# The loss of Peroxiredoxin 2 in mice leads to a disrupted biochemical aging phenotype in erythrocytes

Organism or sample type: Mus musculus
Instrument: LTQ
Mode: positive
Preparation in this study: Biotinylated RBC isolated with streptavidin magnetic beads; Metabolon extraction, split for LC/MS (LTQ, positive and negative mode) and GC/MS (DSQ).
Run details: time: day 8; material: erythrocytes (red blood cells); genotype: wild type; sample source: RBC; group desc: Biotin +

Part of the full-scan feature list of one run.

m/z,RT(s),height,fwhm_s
166.9,32,9.1e4,4
119.0,32,1.0e5,4
150.9,33,2.3e5,4
105.0,33,1.4e5,4
146.2,34,1.2e5,6
133.0,34,1.1e5,4
147.2,34,2.2e5,3
159.0,37,3.4e5,4
446.7,37,1.4e5,4
514.7,37,1.1e5,4
152.9,38,3.2e5,3
136.9,38,1.1e5,5
107.0,38,1.1e6,4
190.8,38,6.8e5,3
122.9,38,4.7e5,3
326.7,38,3.8e5,4
342.7,38,2.6e5,3
462.7,38,2.5e5,4
478.7,38,2.4e5,3
394.7,38,2.3e5,4
614.6,38,2.0e5,3
530.6,38,1.8e5,4
630.5,38,1.7e5,3
207.0,38,1.5e5,3
562.5,38,1.5e5,3
494.6,38,1.4e5,3
666.6,38,1.3e5,3
750.5,38,1.2e5,3
294.8,38,1.1e5,4
734.6,38,9.5e4,4
834.5,38,8.7e4,3
174.9,38,6.4e5,4
242.9,38,4.5e5,4
258.9,38,4.1e5,3
168.8,38,3.5e5,3
310.8,38,3.2e5,4
410.6,38,2.5e5,3
546.6,38,2.3e5,3
227.0,38,2.2e5,4
598.6,38,1.7e5,4
378.7,38,1.6e5,4
274.8,38,1.6e5,3
698.5,38,1.6e5,3
682.6,38,1.5e5,3
766.4,38,1.3e5,4
782.4,38,1.1e5,2
646.5,38,9.0e4,2
850.4,38,8.7e4,3
125.0,38,8.3e4,4
189.2,39,1.4e6,2
236.1,39,1.6e5,2
198.1,39,9.4e4,2
128.1,39,8.6e4,1
105.2,39,8.2e4,2
106.1,39,5.3e5,1
133.1,39,1.0e5,2
185.1,39,9.4e4,1
121.0,39,9.1e4,2
164.1,39,8.0e4,1
147.1,40,3.9e6,1
134.1,40,1.7e5,1
210.1,40,7.3e5,1
226.1,40,5.4e5,1
397.0,40,2.9e5,2
120.1,40,1.6e5,2
396.1,40,1.4e5,2
277.0,40,1.2e5,1
412.7,40,8.5e4,5
132.1,40,8.3e4,2
209.1,40,8.0e4,1
285.8,41,2.8e6,2
205.1,41,6.9e5,3
258.1,41,5.8e5,2
162.2,41,2.1e5,2
268.1,41,1.3e5,2
116.9,41,1.1e5,5
383.7,41,9.7e4,2
99.2,41,9.6e4,4
374.7,41,5.6e5,2
472.7,41,3.0e5,2
356.1,41,3.0e5,2
187.1,41,1.2e5,2
338.2,41,1.2e5,3
131.0,41,8.5e4,5
170.1,41,1.2e6,2
356.9,41,7.0e5,2
201.9,41,4.1e5,2
152.1,41,3.8e5,3
169.2,41,3.1e5,3
285.2,41,2.9e5,3
339.1,41,2.8e5,2
187.9,41,2.1e5,3
219.9,41,2.0e5,2
373.9,41,2.0e5,3
118.1,42,8.9e5,2
176.1,42,1.7e5,2
151.1,42,1.3e5,5
201.2,42,1.1e5,4
146.1,43,1.6e5,2
132.1,44,5.5e5,2
116.1,46,3.2e5,2
230.1,48,8.6e5,3
457.1,48,1.9e5,3
459.1,48,9.2e4,2
306.1,54,1.1e5,2
160.1,54,5.9e5,2
219.1,60,9.8e4,2
118.1,61,2.2e5,2
204.1,63,1.8e6,2
170.0,66,1.2e7,2
338.8,66,3.2e5,2
348.1,66,7.9e5,2
153.1,68,3.9e7,2
304.7,68,9.9e5,2
303.9,68,3.1e5,1
338.1,68,5.3e5,2
150.1,68,5.5e5,2
151.1,68,1.3e5,3
169.1,68,8.2e4,14
308.1,70,1.2e7,1
614.8,70,6.4e5,1
114.1,70,2.3e5,2
921.7,70,1.6e5,1
123.1,70,1.0e6,1
137.0,71,9.3e5,2
664.0,75,1.3e6,2
332.6,75,1.1e5,2
262.1,75,1.8e5,2
202.1,76,1.1e5,2
605.8,76,1.1e5,9
360.1,78,1.5e5,2
124.1,78,1.2e6,3
290.1,78,5.7e5,2
107.1,78,5.4e5,2
138.9,78,3.1e5,2
307.2,81,1.3e7,2
186.0,81,1.3e7,1
613.1,81,4.8e6,1
370.8,81,1.6e5,1
308.8,81,3.7e5,2
132.1,87,1.0e5,2
138.2,90,1.2e5,2
195.0,90,1.2e5,4
135.1,91,4.4e7,2
268.9,91,1.6e6,2
268.2,91,2.2e5,2
132.2,91,2.9e5,2
126.1,93,1.8e5,2
152.1,98,9.4e4,20
168.1,100,1.1e5,13
346.3,111,1.8e5,2
234.0,111,1.1e5,4
174.1,112,2.6e7,2
347.0,112,9.8e5,2
345.9,112,1.2e5,2
173.3,112,1.8e6,2
172.2,112,1.4e5,2
247.1,112,1.1e5,2
166.1,113,1.8e5,2
100.1,114,8.4e4,2
195.9,116,1.6e5,64
212.0,119,1.1e5,9
226.0,119,8.6e4,2
220.1,123,1.3e5,2
129.1,131,9.1e4,3
210.1,133,2.0e7,2
419.0,133,1.1e6,2
209.2,134,1.4e6,3
418.3,134,3.6e5,2
270.0,136,9.6e4,2
130.2,138,1.0e6,8
240.0,139,9.6e4,5
300.4,140,8.5e4,1
114.1,149,4.9e5,2
314.1,150,9.0e4,2
124.1,152,9.3e4,45
197.0,154,3.4e5,2
198.0,154,1.2e5,2
186.9,156,6.9e5,2
359.9,156,1.2e5,2
192.1,156,9.1e4,2
169.1,156,4.3e6,2
185.9,156,2.5e6,2
170.1,156,1.1e6,2
168.2,156,8.1e5,2
191.1,156,3.1e5,2
359.0,156,2.4e5,2
352.8,157,1.5e5,2
375.0,157,8.6e4,2
201.3,157,5.5e5,2
185.1,157,9.6e6,2
368.7,157,3.3e6,2
201.9,157,2.8e6,2
207.1,157,4.2e5,2
457.1,157,4.1e5,3
390.9,157,3.6e5,2
386.7,157,9.3e4,2
574.4,157,8.2e4,2
385.4,158,6.0e5,2
195.8,160,1.5e5,6
